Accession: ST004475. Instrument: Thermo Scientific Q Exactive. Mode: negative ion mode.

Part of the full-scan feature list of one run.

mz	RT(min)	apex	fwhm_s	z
315.058	1.22	3.0e5	5	-
301.006	1.22	3.0e5	3	-
385.236	1.22	2.9e5	2	-
358.993	1.22	2.7e5	3	-
377.004	1.22	2.7e5	3	-
221.155	1.22	2.4e5	10	-
496.045	1.22	1.8e5	2	-
433.049	1.22	1.8e5	3	-
657.509	1.22	1.7e5	2	-
363.202	1.22	1.4e5	11	-
410.800	1.22	1.2e5	2	-
341.196	1.22	1.1e5	5	-
379.197	1.22	9.6e4	6	-
241.039	1.23	3.3e5	5	-
356.190	1.23	3.0e5	2	1
227.202	1.23	3.0e5	3	-
315.254	1.23	2.7e5	2	-
265.075	1.23	2.3e5	8	-
328.231	1.23	2.1e5	2	-
241.217	1.23	2.0e5	5	-
313.275	1.23	1.8e5	3	-
311.259	1.23	1.7e5	3	-
305.049	1.23	1.6e5	7	-
273.186	1.23	1.5e5	2	-
313.165	1.23	1.4e5	7	-
227.165	1.23	1.2e5	6	-
269.139	1.24	3.1e5	8	-
555.272	1.24	3.1e5	2	-
286.185	1.24	3.0e5	2	-
578.346	1.24	2.8e5	2	-
331.176	1.24	2.8e5	7	-
239.129	1.24	2.7e5	7	-
304.159	1.24	2.2e5	3	-
305.160	1.24	2.0e5	9	-
391.197	1.24	2.0e5	6	-
260.122	1.24	1.9e5	9	-
451.213	1.24	1.9e5	6	-
311.223	1.24	1.9e5	3	-
180.033	1.24	1.8e5	10	-
375.202	1.24	1.8e5	8	-
480.309	1.24	1.8e5	3	-
227.129	1.24	1.6e5	7	-
328.159	1.24	1.6e5	2	-
257.176	1.24	1.5e5	5	-
243.160	1.24	1.5e5	6	-
373.187	1.24	1.5e5	11	-
580.362	1.24	1.5e5	2	-
236.105	1.24	1.4e5	9	-
241.144	1.24	1.4e5	13	-
285.134	1.24	1.4e5	9	-
285.171	1.24	1.4e5	5	-
405.213	1.24	1.3e5	10	-
345.192	1.24	1.1e5	5	-
137.991	1.24	1.1e5	11	-
359.207	1.24	1.1e5	5	-
276.127	1.25	3.6e5	4	-
333.155	1.25	3.1e5	8	-
309.170	1.25	3.0e5	5	-
275.114	1.25	2.9e5	8	-
349.187	1.25	2.7e5	7	-
195.139	1.25	2.2e5	6	-
347.171	1.25	2.0e5	10	-
240.106	1.25	1.9e5	3	-
285.207	1.25	1.9e5	6	-
271.119	1.25	1.9e5	10	-
241.108	1.25	1.7e5	12	-
207.139	1.25	1.6e5	9	-
329.190	1.25	1.6e5	7	-
327.254	1.25	1.5e5	5	-
229.144	1.25	1.5e5	6	-
261.134	1.25	1.4e5	13	-
393.213	1.25	1.2e5	6	-
345.155	1.25	1.1e5	6	-
307.140	1.25	1.1e5	9	-
389.218	1.25	1.0e5	10	-
153.092	1.25	9.4e4	9	-
317.160	1.26	3.1e5	9	-
179.038	1.26	2.8e5	9	-
275.150	1.26	2.8e5	9	-
257.139	1.26	2.5e5	8	-
303.145	1.26	2.4e5	9	-
315.145	1.26	2.3e5	7	-
229.108	1.26	2.2e5	9	-
253.144	1.26	1.8e5	10	-
287.150	1.26	1.7e5	8	-
257.103	1.26	1.6e5	7	-
215.129	1.26	1.5e5	9	-
287.113	1.26	1.3e5	8	-
351.166	1.26	1.2e5	6	-
201.113	1.26	2.9e5	9	-
335.171	1.26	2.8e5	8	-
315.181	1.26	2.0e5	8	-
159.939	1.26	1.9e5	8	-
247.119	1.26	1.9e5	9	-
235.119	1.26	1.6e5	8	-
256.995	1.26	1.3e5	8	-
255.124	1.26	1.1e5	7	-
249.134	1.26	1.0e5	7	-
199.061	1.26	9.0e4	8	-
130.060	1.26	9.0e4	14	-
